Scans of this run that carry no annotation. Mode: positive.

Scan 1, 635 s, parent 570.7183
tall [above 20% of base peak]: 570.7179
medium [5-20%]: 164.9230
short [below 5%]: 567.6306,417.3385,316.1585,291.1591,283.2809,237.0806,137.0545,123.0423

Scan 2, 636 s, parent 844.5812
tall [above 20% of base peak]: 844.5825
short [below 5%]: 621.4186,563.3785,505.3365

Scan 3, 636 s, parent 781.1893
tall [above 20% of base peak]: 781.1879
medium [5-20%]: 357.0675,356.0696,355.0701,299.0635
short [below 5%]: 432.0908,359.0247,225.0447,223.0657,123.0415

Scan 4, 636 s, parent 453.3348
tall [above 20% of base peak]: 187.0365
medium [5-20%]: 453.3341,451.2627,204.2240,188.0390,184.8903
short [below 5%]: 284.8152,205.0463,184.1332,177.0858

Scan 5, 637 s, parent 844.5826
tall [above 20% of base peak]: 844.5812
short [below 5%]: 795.5491,505.3418,142.9406

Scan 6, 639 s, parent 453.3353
tall [above 20% of base peak]: 187.0371
medium [5-20%]: 453.3326,188.0401
short [below 5%]: 205.0456

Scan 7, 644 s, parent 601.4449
tall [above 20% of base peak]: 601.4434,411.3624,318.1778,317.1731
medium [5-20%]: 599.4932,599.4306,412.3671,319.1840
short [below 5%]: 317.1367,315.1597

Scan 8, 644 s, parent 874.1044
tall [above 20% of base peak]: 874.1051,593.2777
medium [5-20%]: 872.5827,871.5750,594.2777
short [below 5%]: 595.2796,592.2755,534.2500,533.2558,137.0560

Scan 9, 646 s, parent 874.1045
tall [above 20% of base peak]: 874.1052
medium [5-20%]: 872.5847,871.5734,593.2751
short [below 5%]: 872.5052,621.4229,595.3052,594.2833,592.2700,533.2671

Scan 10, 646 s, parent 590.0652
tall [above 20% of base peak]: 590.0652
medium [5-20%]: 587.5502,142.9394
short [below 5%]: 588.5464,587.4358,348.2542,310.3142,197.0833,181.0829,123.0406

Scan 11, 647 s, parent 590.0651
tall [above 20% of base peak]: 590.0640
medium [5-20%]: 587.5484,142.9390
short [below 5%]: 588.5507,587.4378,341.1489,311.3139,310.3127,305.1738,283.1169

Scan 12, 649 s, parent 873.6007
tall [above 20% of base peak]: 873.6028
medium [5-20%]: 593.2759
short [below 5%]: 871.5790,737.4990,595.2800,594.2787,592.2723,534.2609,533.2543,389.2518

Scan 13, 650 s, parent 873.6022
tall [above 20% of base peak]: 873.6029
medium [5-20%]: 593.2762
short [below 5%]: 871.5777,621.4190,594.2789,592.2757,533.2613,505.3403,447.2980,157.1209

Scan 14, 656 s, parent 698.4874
tall [above 20% of base peak]: 698.4856
medium [5-20%]: 696.6012,678.6746,471.3409,417.2196,197.0788,191.1055,190.9010,151.0746,123.0440

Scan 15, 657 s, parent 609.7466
tall [above 20% of base peak]: 609.7465
medium [5-20%]: 282.2804
short [below 5%]: 607.5348,607.3762,606.7028,310.3145,280.2619,237.1107,137.0574,123.0415

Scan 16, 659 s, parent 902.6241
tall [above 20% of base peak]: 902.6238
short [below 5%]: 900.6665,244.1693

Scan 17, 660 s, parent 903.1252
tall [above 20% of base peak]: 903.1252
medium [5-20%]: 901.6172
short [below 5%]: 679.4708,563.3798,505.3399,447.2952,186.1220

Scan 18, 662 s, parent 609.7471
tall [above 20% of base peak]: 609.7463
short [below 5%]: 607.5284,606.4219,505.3368,447.3012,193.0795,190.9047,167.1048,137.0578,123.0377

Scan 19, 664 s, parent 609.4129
tall [above 20% of base peak]: 609.4121
short [below 5%]: 607.5292,606.4923,606.4432,389.2509,310.3179,283.2703,250.2546,235.1293,209.0774

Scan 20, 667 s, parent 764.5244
tall [above 20% of base peak]: 764.5240
medium [5-20%]: 488.2767,123.0413
short [below 5%]: 583.3924,464.2782,197.0785

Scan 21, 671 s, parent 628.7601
tall [above 20% of base peak]: 628.7594
medium [5-20%]: 317.1694,123.0421
short [below 5%]: 626.4061,625.3868,325.1615,267.1233,255.1201,197.0794,181.0873

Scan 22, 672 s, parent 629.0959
tall [above 20% of base peak]: 629.0939,317.1740
short [below 5%]: 627.5283,627.4706,627.4282,626.5906,458.3007,318.1740,209.0800,123.0411

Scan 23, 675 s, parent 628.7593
tall [above 20% of base peak]: 628.7595
medium [5-20%]: 317.1735
short [below 5%]: 626.6021,626.4065,625.4055,621.4246,318.1769,257.0417,137.0615,123.0413

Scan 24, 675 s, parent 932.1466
tall [above 20% of base peak]: 932.1473
medium [5-20%]: 930.6284
short [below 5%]: 186.1262,123.0421

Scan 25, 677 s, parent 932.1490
tall [above 20% of base peak]: 932.1481
short [below 5%]: 930.6371,737.5198,621.4045,157.1018

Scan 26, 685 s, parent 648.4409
tall [above 20% of base peak]: 648.4415
short [below 5%]: 645.9536,645.5037,629.0904,628.7574,393.2321,237.1079,195.1046,123.0421,107.9653

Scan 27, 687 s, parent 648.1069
tall [above 20% of base peak]: 648.1085
short [below 5%]: 645.4922,645.3409,264.2715,251.1267,209.0753,197.0836,137.0586,123.0417,82.9449

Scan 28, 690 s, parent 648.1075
tall [above 20% of base peak]: 648.1070
short [below 5%]: 646.5987,646.4743,267.1199,209.0760,197.0827,193.0866,184.8882,181.0842,123.0426

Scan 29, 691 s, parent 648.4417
tall [above 20% of base peak]: 648.4416
short [below 5%]: 621.4178,447.2949,438.2908,389.2596,264.2709,123.0448

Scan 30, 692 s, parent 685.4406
tall [above 20% of base peak]: 685.4372
medium [5-20%]: 683.6399,683.5358,683.4462,664.6684,347.2177,197.0805,195.0954,193.0851,123.0400

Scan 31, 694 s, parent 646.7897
tall [above 20% of base peak]: 643.5132,621.4128,447.2943,409.2721,408.2577,389.2558,380.2533,264.2699,239.0917,175.1310

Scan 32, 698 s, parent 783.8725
tall [above 20% of base peak]: 783.8727
medium [5-20%]: 782.1880,780.5239,195.1000,123.0405
short [below 5%]: 329.1570,313.1293,216.9220,187.0340

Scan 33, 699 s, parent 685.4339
tall [above 20% of base peak]: 685.4370
medium [5-20%]: 683.6372,683.5466,683.4350,664.6575,282.2831,279.1192,237.1121,221.1141,123.0417

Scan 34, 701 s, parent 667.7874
tall [above 20% of base peak]: 667.7883
medium [5-20%]: 665.9608,665.5698,648.7819,648.4401,648.1048,311.2966
short [below 5%]: 666.2017,664.6143,123.0420

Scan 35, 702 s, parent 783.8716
tall [above 20% of base peak]: 783.8709
short [below 5%]: 781.1960,780.5220,720.7314,309.1293,251.1242,237.1103,223.0935,177.0928,123.0412

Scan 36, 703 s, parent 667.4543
tall [above 20% of base peak]: 667.4536
medium [5-20%]: 665.5797
short [below 5%]: 665.9452,665.4454,648.7791,648.4428,648.1048,311.2975,193.0842,123.0411

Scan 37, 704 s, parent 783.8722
tall [above 20% of base peak]: 783.8716
short [below 5%]: 781.5119,187.0385

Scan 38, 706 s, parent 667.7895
tall [above 20% of base peak]: 667.7889
short [below 5%]: 666.2065,665.9584,665.5748,664.5987,648.1040,311.2992,197.0767,157.1033,117.0907

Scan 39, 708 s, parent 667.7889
tall [above 20% of base peak]: 667.7894
short [below 5%]: 666.2014,665.9457,665.5705,447.2922,311.2959,197.0754,181.0821,175.1341

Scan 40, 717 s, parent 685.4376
tall [above 20% of base peak]: 685.4380
short [below 5%]: 667.7905

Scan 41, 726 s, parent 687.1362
tall [above 20% of base peak]: 687.1356,685.4374
short [below 5%]: 560.5184,559.5169

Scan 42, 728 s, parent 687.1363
tall [above 20% of base peak]: 687.1364,685.4371
short [below 5%]: 685.6078,685.5656,679.4561,380.2502

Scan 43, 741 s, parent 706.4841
tall [above 20% of base peak]: 706.4820
medium [5-20%]: 687.4713,687.1363,686.8043
short [below 5%]: 703.5804,703.5010,687.8029,197.0796,181.0837,123.0403

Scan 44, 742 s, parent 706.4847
tall [above 20% of base peak]: 706.4835
medium [5-20%]: 687.4636,687.1399,686.7968
short [below 5%]: 703.4780,687.8085,329.1539,226.9509,216.9299,123.0418

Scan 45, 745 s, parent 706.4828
tall [above 20% of base peak]: 706.4843
short [below 5%]: 704.4562,687.4685,687.1350,686.8052,237.1129,226.9502,221.1134,216.9239,181.0842

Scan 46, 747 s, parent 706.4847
tall [above 20% of base peak]: 706.4833
short [below 5%]: 687.4658,687.1322,686.8058,438.2836,211.0869,137.0580,129.9863,117.0910

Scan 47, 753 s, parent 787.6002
tall [above 20% of base peak]: 787.6044,187.0363
medium [5-20%]: 784.2062,624.5687,623.5466,237.1062,226.9539
short [below 5%]: 785.6040,784.8675,188.0393

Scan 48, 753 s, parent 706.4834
tall [above 20% of base peak]: 706.8169,706.4830,706.1481
short [below 5%]: 706.6282,706.3674,706.3217,705.7897

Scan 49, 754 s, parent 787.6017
tall [above 20% of base peak]: 787.6027,187.0367
medium [5-20%]: 706.8127,706.4821,624.5531,623.5518,311.1520,226.9524,205.0492,188.0405

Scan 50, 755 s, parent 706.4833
tall [above 20% of base peak]: 706.4839
short [below 5%]: 438.2878

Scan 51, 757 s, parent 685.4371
tall [above 20% of base peak]: 685.4379
medium [5-20%]: 683.6392,683.4367,158.9630
short [below 5%]: 381.1845,339.1450,267.1193,253.1091,237.1090,226.9507

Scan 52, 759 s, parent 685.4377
tall [above 20% of base peak]: 685.4366
medium [5-20%]: 683.4436,197.0810,123.0405
short [below 5%]: 683.6389,253.1031,235.0912,209.0811,191.0331,137.0564

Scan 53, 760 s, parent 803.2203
tall [above 20% of base peak]: 803.2191
medium [5-20%]: 706.1635,226.9523
short [below 5%]: 783.2890,267.1216,255.1226,158.9622

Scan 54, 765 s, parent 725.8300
tall [above 20% of base peak]: 725.8303,685.4341
medium [5-20%]: 707.1524,706.8177,706.4822,706.1481,686.4378
short [below 5%]: 722.4745,687.4449,197.0777

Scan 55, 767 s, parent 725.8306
tall [above 20% of base peak]: 725.8292,685.4350
medium [5-20%]: 686.4434
short [below 5%]: 724.2504,723.9957,707.1547,706.8212,706.4792,706.1505,226.9497

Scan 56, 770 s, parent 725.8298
tall [above 20% of base peak]: 725.8296
medium [5-20%]: 686.4392,685.4386
short [below 5%]: 724.2463,706.4850,706.1523,687.4465,409.2658,237.1111,137.0565

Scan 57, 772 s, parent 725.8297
tall [above 20% of base peak]: 725.8310
medium [5-20%]: 685.4396
short [below 5%]: 724.0037,723.5959,706.8154,706.4798,687.4387,686.4441,438.7968,177.0893

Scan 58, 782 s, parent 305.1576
tall [above 20% of base peak]: 305.1588,303.1383
medium [5-20%]: 249.1106
short [below 5%]: 132.9874,90.9755,80.9481

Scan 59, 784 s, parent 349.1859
tall [above 20% of base peak]: 349.1855,347.1721
medium [5-20%]: 347.2552,213.0126,207.0997

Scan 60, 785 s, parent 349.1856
tall [above 20% of base peak]: 349.1839
medium [5-20%]: 347.2209,347.1683,293.1337
short [below 5%]: 237.1106,231.0903

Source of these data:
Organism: Homo sapiens
Mass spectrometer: maXis
Preparation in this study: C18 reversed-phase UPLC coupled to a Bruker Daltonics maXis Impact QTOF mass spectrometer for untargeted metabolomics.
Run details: method: C18 RP-UPLC, Bruker maXis Impact
Project: ONR Fecal match - ONR Plasma match
